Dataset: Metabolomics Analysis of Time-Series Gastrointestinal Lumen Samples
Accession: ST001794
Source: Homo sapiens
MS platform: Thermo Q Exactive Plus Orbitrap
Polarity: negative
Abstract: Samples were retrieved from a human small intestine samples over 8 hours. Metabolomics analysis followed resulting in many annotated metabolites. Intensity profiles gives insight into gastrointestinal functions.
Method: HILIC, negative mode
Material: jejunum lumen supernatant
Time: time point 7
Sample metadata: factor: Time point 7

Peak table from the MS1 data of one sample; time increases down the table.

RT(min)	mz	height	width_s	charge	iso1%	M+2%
4.35	175.040	3.7e5	8	-	-	-
4.35	117.018	1.7e5	7	-	-	-
4.35	357.061	1.1e5	23	-	-	-
4.35	306.087	1.0e5	5	-	-	-
4.35	121.028	8.9e4	63	-	-	-
4.35	255.821	8.4e4	37	-	-	-
4.36	101.932	2.4e5	2	-	-	-
4.36	119.033	1.7e5	7	-	-	-
4.37	257.818	8.5e4	51	-	-	-
4.37	189.075	7.9e4	5	-	-	-
4.38	139.002	3.2e5	7	-	-	-
4.38	239.076	1.6e5	8	1	11	-
4.38	247.062	9.8e4	8	-	-	-
4.38	87.007	1.6e5	4	-	-	-
4.40	127.038	9.9e4	12	-	-	-
4.40	129.018	3.9e5	1	-	-	-
4.40	197.030	9.0e4	5	-	-	-
4.41	133.013	2.1e5	3	1	7	-
4.41	98.938	9.2e4	10	-	-	-
4.43	71.012	4.5e5	5	-	-	-
4.43	243.076	1.8e5	8	-	-	-
4.44	129.018	3.6e5	3	-	-	-
4.44	195.809	1.5e5	25	-	-	-
4.44	341.123	2.6e5	5	1	17	-
4.44	133.013	2.0e5	3	-	-	-
4.44	140.984	1.2e5	41	-	-	-
4.44	199.804	8.2e4	13	-	-	-
4.44	377.099	8.1e4	4	1	20	37
4.46	127.002	8.0e4	21	-	-	-
4.47	144.922	4.8e5	3	-	-	-
4.48	115.019	2.2e5	10	-	-	-
4.48	197.807	1.8e5	19	-	-	-
4.48	61.987	5.2e5	4	-	-	-
4.48	112.984	4.3e5	11	-	-	-
4.48	206.045	3.8e5	5	-	-	-
4.48	381.985	1.5e5	4	1	22	-
4.48	171.945	1.2e5	14	-	-	-
4.49	127.038	1.8e5	9	1	4	-
4.49	477.102	1.3e5	4	1	26	-
4.49	144.922	4.8e5	4	-	-	-
4.49	258.047	9.3e4	4	-	-	-
4.49	287.040	6.4e5	5	1	15	2
4.49	391.111	3.4e5	3	1	17	-
4.49	133.013	1.9e5	4	-	-	-
4.49	196.048	1.1e5	4	-	-	-
4.50	78.917	2.5e5	1	-	-	-
4.50	111.007	2.1e5	3	-	-	-
4.50	243.050	2.1e5	6	-	-	-
4.50	296.062	7.9e4	4	-	-	-
4.51	178.814	4.9e5	2	-	-	-
4.51	99.007	3.8e5	2	-	-	-
4.51	449.309	3.3e5	12	-	-	-
4.51	176.816	3.2e5	2	-	-	-
4.51	180.811	2.5e5	2	-	-	-
4.51	115.019	2.3e5	3	-	-	-
4.51	213.783	2.0e5	2	-	-	-
4.51	215.780	1.2e5	2	-	-	-
4.51	211.785	1.0e5	2	-	-	-
4.52	142.997	3.9e5	9	-	-	-
4.52	257.733	2.8e5	3	-	-	-
4.52	241.757	1.2e5	2	-	-	-
4.52	255.735	1.1e5	3	-	-	-
4.52	243.754	7.9e4	2	-	-	-
4.52	259.730	2.3e5	3	-	-	-
4.52	85.028	1.7e5	2	-	-	-
4.52	261.728	8.8e4	2	-	-	-
4.53	129.018	6.4e5	5	-	-	-
4.53	366.966	5.9e5	4	1	10	88
4.53	274.978	4.3e5	3	1	8	101
4.53	285.707	1.4e5	3	-	-	-
4.53	287.704	1.2e5	3	-	-	-
4.54	530.229	2.1e5	3	1	20	-
4.54	528.231	1.8e5	3	1	39	-
4.54	265.851	9.6e4	6	-	-	-
4.54	267.849	8.9e4	7	-	-	-
4.54	281.943	8.9e4	6	-	-	-
4.54	250.738	8.5e4	7	-	-	-
4.55	384.976	4.5e5	6	1	13	95
4.55	331.654	2.1e5	5	-	-	-
4.55	329.656	1.8e5	5	-	-	-
4.55	279.945	9.9e4	6	-	-	-
4.56	207.897	1.6e5	5	-	-	-
4.56	243.764	1.5e5	4	-	-	-
4.56	330.884	8.0e4	4	-	-	-
4.56	71.012	6.0e5	3	-	-	-
4.56	158.843	3.2e5	4	-	-	-
4.56	162.839	2.9e5	4	-	-	-
4.56	296.685	2.5e5	5	-	-	-
4.56	299.684	2.4e5	7	-	-	-
4.56	373.605	2.0e5	4	-	-	-
4.56	126.921	1.4e5	4	-	-	-
4.56	124.923	1.0e5	5	-	-	-
4.56	179.866	9.1e4	3	-	-	-
4.56	333.652	8.8e4	5	-	-	-
4.57	305.678	5.1e5	7	-	-	-
4.57	205.899	3.3e5	4	-	-	-
4.57	375.603	3.0e5	4	-	-	-
4.57	184.821	2.7e5	6	-	-	-
4.57	294.687	2.2e5	5	-	-	-
4.57	377.601	1.8e5	4	-	-	-
4.57	203.902	1.6e5	4	-	-	-
4.57	177.868	1.6e5	3	-	-	-
4.57	391.002	1.1e5	8	-	-	-
4.57	181.841	9.0e4	5	-	-	-
4.57	332.881	8.8e4	4	-	-	-
4.57	175.870	8.5e4	3	-	-	-
4.58	178.843	6.7e5	5	-	-	-
4.58	298.684	1.4e5	5	-	-	-
4.58	393.000	1.2e5	7	-	-	-
4.58	485.706	1.1e5	4	-	-	-
4.59	182.823	5.9e5	6	-	-	-
4.59	180.826	2.9e5	6	-	-	-
4.59	272.929	1.9e5	5	-	-	-
4.59	189.075	1.7e5	4	-	-	-
4.59	405.780	1.3e5	4	-	-	-
4.59	487.704	1.2e5	4	-	-	-
4.60	220.766	6.7e5	8	-	-	-
4.60	223.045	3.5e5	5	-	-	-
4.60	67.736	2.9e5	6	-	-	-
4.60	68.235	2.9e5	6	-	-	-
4.60	272.960	2.4e5	5	-	-	-
4.60	67.737	2.0e5	5	-	-	-
4.60	68.236	1.9e5	5	-	-	-
4.60	272.862	1.7e5	5	-	-	-
4.60	73.028	1.7e5	2	-	-	-
4.60	223.081	1.6e5	5	-	-	-
4.60	252.934	1.2e5	7	-	-	-
4.60	441.756	1.1e5	4	-	-	-
4.60	273.030	1.0e5	2	-	-	-
4.60	307.676	9.1e4	6	-	-	-
4.60	256.966	8.7e4	5	-	-	-
4.61	177.039	2.6e5	5	-	-	-
4.61	78.919	2.5e5	3	-	-	-
4.61	159.028	2.0e5	5	-	-	-
4.61	272.925	1.7e5	6	-	-	-
4.61	272.957	1.6e5	3	-	-	-
4.61	314.952	1.0e5	3	-	-	-
4.61	273.021	9.7e4	7	-	-	-
4.61	101.023	4.1e5	3	1	5	-
4.61	226.760	2.8e5	8	-	-	-
4.61	254.932	1.3e5	7	-	-	-
4.61	238.027	1.3e5	10	-	-	-
4.61	78.931	1.0e5	4	-	-	-
4.61	361.831	8.8e4	3	-	-	-
4.62	127.002	1.1e5	5	-	-	-
4.62	255.735	9.3e4	3	-	-	-
4.63	138.874	8.2e4	3	-	-	-
4.64	259.730	2.3e5	3	-	-	-
4.64	257.733	1.9e5	4	-	-	-
4.64	116.919	8.4e4	3	-	-	-
4.64	101.023	4.6e5	3	1	5	-
4.64	100.010	3.8e5	6	-	-	-
4.64	144.922	3.7e5	7	-	-	-
4.64	173.049	1.5e5	9	-	-	-
4.64	67.017	9.0e4	9	-	-	-
4.64	261.728	8.8e4	4	-	-	-
4.65	130.021	4.2e5	10	-	-	-
4.65	176.816	4.2e5	6	-	-	-
4.65	87.007	3.5e5	12	-	-	-
4.65	192.022	2.1e5	10	1	24	-
4.65	127.002	1.5e5	3	-	-	-
4.65	213.783	1.0e5	3	-	-	-
4.66	73.028	2.6e5	9	-	-	-
4.66	115.002	2.5e5	8	-	-	-
4.66	287.003	1.2e5	8	-	-	-
4.66	226.931	1.2e5	4	-	-	-
4.67	180.811	3.1e5	6	-	-	-
4.67	275.040	1.4e5	7	-	-	-
4.67	88.986	1.0e5	9	-	-	-
4.67	68.997	1.0e5	9	-	-	-
4.67	182.809	8.2e4	3	-	-	-
4.67	391.031	6.1e5	7	1	16	-
4.67	116.927	5.2e5	5	-	-	-
4.67	144.922	4.2e5	3	-	-	-
4.67	147.028	3.8e5	10	-	-	-
4.67	305.011	3.4e5	10	-	-	-
4.67	166.995	2.4e5	7	-	-	-
4.67	477.102	2.0e5	8	-	-	-
4.67	240.995	1.9e5	7	-	-	-
4.67	331.946	1.8e5	7	-	-	-
4.67	199.004	1.3e5	7	-	-	-
4.67	117.018	1.1e5	8	-	-	-
4.68	101.023	4.5e5	4	1	9	-
4.68	115.919	4.2e5	9	-	-	-
4.68	400.943	8.6e4	4	-	-	-
4.69	242.052	2.1e5	6	-	-	-
4.69	116.024	1.4e5	59	-	-	-
4.69	144.000	6.3e5	9	-	-	-
4.69	124.986	2.5e5	9	-	-	-
4.69	133.013	2.4e5	6	-	-	-
4.69	243.991	1.9e5	5	-	-	-
4.69	390.035	1.8e5	7	-	-	-
4.69	134.893	1.6e5	4	-	-	-
4.69	290.944	1.4e5	8	-	-	-
4.69	154.997	1.3e5	8	-	-	-
4.69	373.020	1.1e5	5	-	-	-
4.69	135.028	9.5e4	2	-	-	-
4.69	131.022	8.4e4	6	-	-	-
4.70	236.004	3.5e5	8	-	-	-
4.70	210.982	1.8e5	7	-	-	-
4.70	163.060	1.6e5	13	-	-	-
4.70	84.007	1.4e5	8	-	-	-
4.70	140.984	1.0e5	6	-	-	-
4.70	307.047	8.2e4	5	-	-	-
4.70	169.832	8.2e4	5	-	-	-
4.71	276.035	2.6e5	9	1	8	-
4.71	217.015	2.4e5	8	-	-	-
4.71	263.040	4.6e5	9	1	13	-
4.71	258.025	1.3e5	9	-	-	-
4.71	345.962	8.6e4	6	-	-	-
4.72	144.922	3.8e5	9	-	-	-
4.72	238.076	8.5e4	4	-	-	-
4.73	101.023	3.6e5	3	-	-	-
4.73	292.030	2.4e5	14	-	-	-
4.73	215.008	1.0e5	72	-	-	-
4.74	209.065	8.1e4	13	-	-	-
4.74	132.866	6.5e5	2	-	-	-
4.75	115.019	1.2e5	11	-	-	-
4.75	113.990	9.7e4	4	-	-	-
4.77	448.121	1.1e5	3	-	-	-
4.78	171.065	1.5e5	5	-	-	-
4.78	622.321	3.8e5	10	-	-	-
4.81	484.281	2.0e5	11	-	-	-
4.81	623.325	1.4e5	10	-	-	-
4.81	540.335	1.4e5	4	-	-	-
4.81	448.486	2.1e5	2	1	28	-
4.82	83.012	3.7e5	7	-	-	-
4.82	477.102	9.9e4	3	-	-	-
4.82	319.066	1.1e5	4	-	-	-
4.86	642.338	2.0e5	10	-	-	-
4.86	548.231	1.4e5	12	-	-	-
4.86	232.930	1.0e5	13	-	-	-
4.87	103.002	4.3e5	5	-	-	-
4.87	511.300	2.4e5	9	1	36	-
4.87	449.135	1.3e5	6	-	-	-
4.87	445.704	8.5e4	2	-	-	-
4.88	112.078	4.9e5	12	-	-	-
4.88	112.327	2.8e5	12	-	-	-
4.88	112.329	1.4e5	12	-	-	-
4.89	187.940	2.6e5	19	-	-	-
4.89	130.049	6.4e5	5	-	-	-
4.90	516.292	1.4e5	14	-	-	-
4.90	88.039	1.7e5	7	-	-	-
4.91	322.077	9.3e4	5	-	-	-
4.92	61.987	3.3e5	4	-	-	-
4.93	446.290	3.6e5	5	1	25	-
4.93	219.029	9.5e4	4	-	-	-
4.93	65.013	2.6e5	22	-	-	-
4.93	552.315	1.2e5	7	1	46	-
4.94	231.050	8.5e4	2	2	16	-
4.95	449.279	9.5e4	3	-	-	-
4.95	83.012	3.5e5	2	-	-	-
4.95	540.334	9.7e4	2	-	-	-
4.96	449.337	9.1e4	2	-	-	-
4.97	294.618	2.0e5	3	2	27	-
4.99	167.055	1.1e5	4	-	-	-
4.99	411.037	8.0e4	5	-	-	-
5.00	622.322	2.8e5	5	1	44	-
5.00	538.319	7.9e4	2	-	-	-
5.01	116.927	6.6e5	3	-	-	-
5.01	136.861	3.3e5	14	-	-	-
5.01	127.002	2.5e5	5	-	-	-
5.01	72.991	2.3e5	41	-	-	-
5.01	301.626	2.3e5	2	-	-	-
5.01	68.997	2.0e5	4	-	-	-
5.01	317.087	1.6e5	4	-	-	-
5.01	67.017	1.5e5	10	-	-	-
5.01	323.621	1.5e5	3	-	-	-
5.01	555.298	1.2e5	2	-	-	-
5.01	60.992	8.9e4	6	-	-	-
5.01	215.055	8.5e4	5	-	-	-
5.01	87.007	5.4e5	5	-	-	-
5.01	73.028	4.7e5	9	-	-	-
5.01	115.002	4.4e5	9	-	-	-
5.01	275.040	3.5e5	8	1	12	-
5.01	100.002	3.1e5	25	-	-	-
5.01	86.756	1.8e5	8	-	-	-
5.01	88.986	1.3e5	3	-	-	-
5.01	301.092	1.0e5	5	-	-	-
5.01	170.992	8.0e4	4	-	-	-
5.02	147.028	6.3e5	9	-	-	-
5.02	390.035	4.5e5	7	-	-	-
5.02	287.003	3.1e5	8	-	-	-
5.02	113.990	2.8e5	4	-	-	-
5.02	289.036	2.2e5	9	-	-	-
5.02	331.947	2.0e5	8	-	-	-
5.02	311.168	1.1e5	5	-	-	-
5.02	372.024	9.3e4	4	-	-	-
5.02	86.757	8.5e4	8	-	-	-
5.03	229.996	5.9e5	12	-	-	-
5.03	373.021	2.7e5	6	-	-	-
5.03	290.944	1.9e5	11	-	-	-
5.03	583.058	1.5e5	5	-	-	-
5.03	531.298	1.4e5	3	-	-	-
5.03	199.004	1.2e5	8	-	-	-
5.03	355.010	9.8e4	5	-	-	-
5.03	99.003	9.1e4	4	-	-	-
5.04	217.015	2.6e5	17	-	-	-
5.04	165.018	1.5e5	19	-	-	-
5.04	154.997	1.4e5	11	-	-	-
5.04	101.932	1.3e5	17	-	-	-
5.04	72.016	1.3e5	9	-	-	-
5.04	255.018	1.2e5	16	1	26	-
5.04	135.028	1.2e5	5	-	-	-
5.04	197.005	9.2e4	5	-	-	-
5.05	61.987	6.2e5	6	-	-	-
5.05	172.965	2.6e5	5	-	-	-
5.05	145.001	2.2e5	7	-	-	-
5.05	167.033	1.4e5	5	-	-	-
5.05	146.016	1.3e5	9	-	-	-
5.05	129.044	1.1e5	7	-	-	-
5.05	191.055	8.9e4	3	-	-	-
5.05	124.986	4.6e5	9	-	-	-
5.05	113.990	2.5e5	3	-	-	-
5.05	257.066	2.4e5	4	-	-	-
5.05	409.042	1.4e5	9	-	-	-
5.05	270.907	1.1e5	6	-	-	-
5.06	230.996	1.3e5	9	-	-	-
5.06	325.183	8.5e4	6	-	-	-
5.07	87.007	4.2e5	14	-	-	-
5.07	305.011	3.4e5	21	1	7	-
5.07	166.995	2.0e5	10	-	-	-
5.07	172.999	1.9e5	6	-	-	-
5.07	321.062	8.8e4	5	-	-	-
5.07	294.618	2.1e5	2	-	-	-
5.07	227.008	1.8e5	12	-	-	-
5.07	227.059	1.5e5	11	-	-	-
5.08	61.987	5.8e5	7	-	-	-
5.08	68.997	1.4e5	5	-	-	-
5.08	301.626	1.3e5	2	-	-	-
5.09	417.077	2.1e5	3	-	-	-
5.09	237.039	1.9e5	5	-	-	-
5.09	139.005	1.3e5	2	-	-	-
5.10	279.038	2.4e5	3	-	-	-
5.10	173.018	1.6e5	4	-	-	-
5.10	226.934	1.1e5	7	-	-	-
5.10	115.068	9.5e4	1	-	-	-
5.10	443.074	2.1e5	3	-	-	-
5.10	113.990	2.1e5	2	-	-	-
5.10	240.995	1.7e5	10	-	-	-
5.10	281.036	8.7e4	3	-	-	-
5.10	98.990	8.6e4	14	-	-	-
5.11	101.023	5.2e5	4	-	-	-
5.11	208.060	3.4e5	4	1	15	-
5.11	210.982	2.4e5	11	-	-	-
5.11	702.279	1.4e5	4	1	49	-
5.11	121.028	1.4e5	8	-	-	-
5.11	179.055	1.1e5	7	-	-	-
5.11	143.029	8.9e4	3	-	-	-
5.11	400.087	8.7e4	3	-	-	-
5.12	506.347	6.2e5	5	1	34	-
5.12	510.251	6.1e5	4	1	35	-
5.12	331.102	3.3e5	4	1	15	-
5.12	133.013	3.2e5	33	-	-	-
5.12	245.077	2.3e5	3	-	-	-
5.12	323.621	2.0e5	3	2	33	-
5.12	379.067	1.9e5	3	-	-	-
5.12	291.082	1.9e5	3	-	-	-
5.12	75.007	1.8e5	14	-	-	-
5.12	298.140	9.9e4	5	-	-	-
5.12	99.026	9.9e4	7	-	-	-
5.13	377.108	1.1e5	5	-	-	-
5.15	135.028	1.0e5	3	-	-	-
5.16	163.023	1.1e5	6	-	-	-
5.17	288.928	2.4e5	4	-	-	-
5.17	329.931	1.0e5	4	-	-	-
5.17	173.047	8.9e4	4	-	-	-
5.17	329.012	8.1e4	3	-	-	-
5.18	638.317	8.6e4	4	1	40	-
5.20	140.984	8.6e4	11	-	-	-
5.21	323.621	1.3e5	2	2	27	-
5.21	173.016	8.8e4	7	-	-	-
5.21	361.113	8.6e4	4	-	-	-
5.22	227.059	1.0e5	3	-	-	-
5.22	113.990	1.2e5	2	-	-	-
5.24	116.927	3.5e5	4	-	-	-
5.24	101.023	3.2e5	9	-	-	-
5.24	319.066	9.4e4	4	-	-	-
5.25	61.987	4.4e5	7	-	-	-
5.26	245.006	1.1e5	8	-	-	-
5.26	113.990	9.9e4	5	-	-	-
5.26	115.019	8.4e4	24	-	-	-
5.27	307.047	8.4e4	5	-	-	-
5.27	136.862	3.2e5	12	-	-	-
5.29	224.061	3.1e5	3	2	28	-
5.29	61.987	2.8e5	1	-	-	-
5.30	195.809	1.4e5	2	-	-	-
5.30	534.249	1.4e5	4	1	34	-
5.31	510.251	3.0e5	3	1	33	-
5.31	61.987	2.7e5	2	-	-	-
5.31	197.807	1.6e5	2	-	-	-
5.31	169.832	1.1e5	2	-	-	-
5.32	134.893	8.2e4	15	-	-	-
5.32	140.984	8.1e4	3	-	-	-
5.32	83.012	3.6e5	3	-	-	-
5.32	65.013	2.4e5	15	-	-	-
5.33	133.013	1.8e5	12	-	-	-
5.33	433.145	9.4e4	4	1	23	-
5.34	263.076	1.7e5	5	1	12	-
5.34	256.093	8.3e4	3	-	-	-
